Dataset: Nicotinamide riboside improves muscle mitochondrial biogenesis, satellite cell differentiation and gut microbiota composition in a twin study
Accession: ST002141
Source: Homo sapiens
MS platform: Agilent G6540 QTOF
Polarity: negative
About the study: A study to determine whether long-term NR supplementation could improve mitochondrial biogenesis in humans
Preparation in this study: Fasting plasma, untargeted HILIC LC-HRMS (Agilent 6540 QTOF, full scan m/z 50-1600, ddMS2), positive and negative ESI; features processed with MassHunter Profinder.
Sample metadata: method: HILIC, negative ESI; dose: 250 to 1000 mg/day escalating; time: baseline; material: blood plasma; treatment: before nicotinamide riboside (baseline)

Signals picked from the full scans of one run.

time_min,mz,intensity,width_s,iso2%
0.45,625.001,1.6e3,29,-
0.45,524.998,1.6e3,5,-
0.45,398.998,1.6e3,30,-
0.45,713.003,1.6e3,20,-
0.45,675.002,1.6e3,26,-
0.45,657.003,1.5e3,21,-
0.45,348.997,1.5e3,7,-
0.45,681.002,1.5e3,20,-
0.45,460.997,1.5e3,10,-
0.45,651.001,1.5e3,17,-
0.45,617.002,1.5e3,6,-
0.45,342.989,1.5e3,25,-
0.46,259.000,2.7e3,8,-
0.46,450.997,2.4e3,10,-
0.46,490.997,2.3e3,12,-
0.46,466.998,2.2e3,9,-
0.46,294.986,2.2e3,24,-
0.46,302.991,2.2e3,7,-
0.46,531.000,2.0e3,13,-
0.46,505.004,2.0e3,7,-
0.46,547.001,2.0e3,20,-
0.46,373.002,2.0e3,4,-
0.46,352.994,2.0e3,11,-
0.46,370.995,1.9e3,12,-
0.46,446.997,1.8e3,21,-
0.46,631.005,1.8e3,3,-
0.46,494.996,1.8e3,16,-
0.46,242.991,1.8e3,6,-
0.46,563.000,1.8e3,29,-
0.46,587.000,1.8e3,26,-
0.46,414.998,1.8e3,7,-
0.46,228.991,1.7e3,12,-
0.46,600.998,1.7e3,31,-
0.46,412.997,1.7e3,15,-
0.46,130.993,1.7e3,6,-
0.46,551.002,1.7e3,4,-
0.46,436.995,1.7e3,29,-
0.46,717.003,1.7e3,14,-
0.46,532.998,1.7e3,34,-
0.46,386.993,1.7e3,26,-
0.46,420.996,1.7e3,29,-
0.46,598.999,1.7e3,22,-
0.46,590.997,1.7e3,28,-
0.46,540.998,1.6e3,26,-
0.46,605.000,1.6e3,23,-
0.46,567.001,1.6e3,10,-
0.46,448.998,1.6e3,12,-
0.46,627.005,1.6e3,15,-
0.46,621.001,1.6e3,24,-
0.46,667.003,1.6e3,20,-
0.46,304.989,1.6e3,6,-
0.46,592.996,1.6e3,17,-
0.46,250.995,1.6e3,6,-
0.46,623.002,1.6e3,17,-
0.46,580.999,1.5e3,27,-
0.46,783.003,1.5e3,15,-
0.46,442.997,1.5e3,17,-
0.46,330.992,1.5e3,8,-
0.46,672.996,1.5e3,20,-
0.47,452.996,2.2e3,42,-
0.47,340.999,2.1e3,7,-
0.47,268.988,2.1e3,23,-
0.47,291.001,2.1e3,8,-
0.47,418.993,2.0e3,24,-
0.47,620.997,2.0e3,7,-
0.47,502.997,2.0e3,38,-
0.47,318.991,2.0e3,7,-
0.47,511.001,1.9e3,8,-
0.47,320.996,1.8e3,6,-
0.47,456.994,1.8e3,26,-
0.47,520.996,1.8e3,17,-
0.47,380.994,1.8e3,12,-
0.47,632.999,1.8e3,31,-
0.47,594.999,1.7e3,8,-
0.47,280.985,1.7e3,5,-
0.47,284.995,1.7e3,10,-
0.47,274.994,1.7e3,9,-
0.47,378.994,1.7e3,24,-
0.47,544.997,1.6e3,23,-
0.47,745.005,1.6e3,15,-
0.47,844.999,1.6e3,8,-
0.47,602.999,1.5e3,55,-
0.47,729.004,1.5e3,28,-
0.47,659.004,1.5e3,23,-
0.47,645.001,1.5e3,33,-
0.47,819.007,1.5e3,13,-
0.47,697.002,1.5e3,51,-
0.48,400.995,2.1e3,28,-
0.48,262.993,2.0e3,13,-
0.48,486.997,1.8e3,30,-
0.48,554.996,1.8e3,4,-
0.48,687.001,1.7e3,15,-
0.48,640.999,1.6e3,35,-
0.49,465.303,4.1e3,2,-
0.49,356.995,2.2e3,12,-
0.49,336.991,1.9e3,32,-
0.49,316.987,1.9e3,7,-
0.49,682.999,1.5e3,12,-
0.50,213.023,1.2e4,2,-
0.51,203.002,1.8e3,4,-
0.51,553.002,1.6e3,7,-
0.52,188.987,1.7e4,2,-
0.52,566.993,1.6e3,3,-
0.53,419.059,4.0e3,2,-
0.53,388.993,1.7e3,7,-
0.54,187.007,6.8e4,2,-
0.54,391.286,5.9e3,2,-
0.54,382.993,2.3e3,7,-
0.54,614.999,1.8e3,29,-
0.54,318.986,1.8e3,7,-
0.55,172.992,1.6e4,2,-
0.55,580.993,1.6e3,9,-
0.57,367.159,3.7e4,3,-
0.58,737.336,7.8e3,2,-
0.58,296.994,1.5e3,6,-
0.59,178.880,7.3e3,5,-
0.60,397.206,7.5e3,2,-
0.60,180.878,3.3e3,6,-
0.62,212.002,3.0e4,2,-
0.62,446.992,2.3e3,5,-
0.65,179.058,4.7e3,2,-
0.65,322.994,1.8e3,11,-
0.65,550.996,1.8e3,28,-
0.65,500.995,1.7e3,17,-
0.65,851.007,1.5e3,26,-
0.65,570.993,1.5e3,8,-
0.66,850.559,1.5e4,2,-
0.66,852.573,1.2e4,2,-
0.66,854.589,9.5e3,2,-
0.66,244.988,3.8e3,9,-
0.66,358.996,3.2e3,10,-
0.66,440.996,2.6e3,13,-
0.66,373.002,2.3e3,6,-
0.66,423.001,2.1e3,20,-
0.66,368.994,2.1e3,20,-
0.66,286.992,1.8e3,12,-
0.66,344.990,1.8e3,9,-
0.66,280.987,1.6e3,14,-
0.66,470.994,1.6e3,12,-
0.66,616.997,1.6e3,7,-
0.66,352.992,1.5e3,7,-
0.66,366.994,1.5e3,16,-
0.67,826.560,2.7e4,2,-
0.67,828.573,1.8e4,3,-
0.67,824.543,4.2e3,2,-
0.67,340.999,2.4e3,7,-
0.67,388.998,2.2e3,10,-
0.67,482.996,2.1e3,37,-
0.67,462.998,1.8e3,5,-
0.67,518.996,1.6e3,27,-
0.67,432.997,1.6e3,15,-
0.67,504.999,1.6e3,26,-
0.67,320.997,1.6e3,12,-
0.67,292.990,1.6e3,15,-
0.67,346.995,1.5e3,20,-
0.67,544.995,1.5e3,10,-
0.68,830.590,1.1e4,2,18
0.68,294.986,2.7e3,11,-
0.68,391.000,2.7e3,13,-
0.68,438.996,1.8e3,24,-
0.68,455.003,1.7e3,7,-
0.68,465.002,1.7e3,7,-
0.68,468.996,1.6e3,37,-
0.68,348.998,1.6e3,6,-
0.68,599.004,1.5e3,7,-
0.69,802.561,5.7e4,2,-
0.69,800.545,2.5e3,2,-
0.69,230.988,2.0e3,10,-
0.69,549.001,1.9e3,26,-
0.69,776.547,1.9e3,2,-
0.69,540.995,1.8e3,10,-
0.69,593.002,1.8e3,18,-
0.69,412.995,1.8e3,10,-
0.69,350.995,1.7e3,17,-
0.70,484.998,1.8e3,21,-
0.70,534.999,1.7e3,34,-
0.70,701.004,1.5e3,26,-
0.71,681.001,1.5e3,28,-
0.73,870.547,1.6e3,11,-
0.77,103.040,4.5e3,2,-
0.78,117.056,5.3e3,4,-
0.83,350.990,1.6e3,5,-
0.84,326.989,2.0e3,12,-
0.93,129.056,2.8e4,4,-
0.96,748.568,2.0e3,6,-
0.98,764.557,6.8e3,4,-
0.98,762.540,4.7e3,4,-
0.99,736.523,1.7e3,2,-
1.01,747.565,4.6e3,6,-
1.01,745.550,2.3e3,6,-
1.01,256.987,1.8e3,9,-
1.02,719.531,2.4e3,4,-
1.02,456.992,1.6e3,4,-
1.02,454.996,1.6e3,8,-
1.03,178.051,1.9e5,2,-
1.03,238.078,1.4e4,3,-
1.03,103.040,1.1e4,4,-
1.03,308.998,4.6e3,4,-
1.03,276.993,3.7e3,7,-
1.03,226.993,3.5e3,4,-
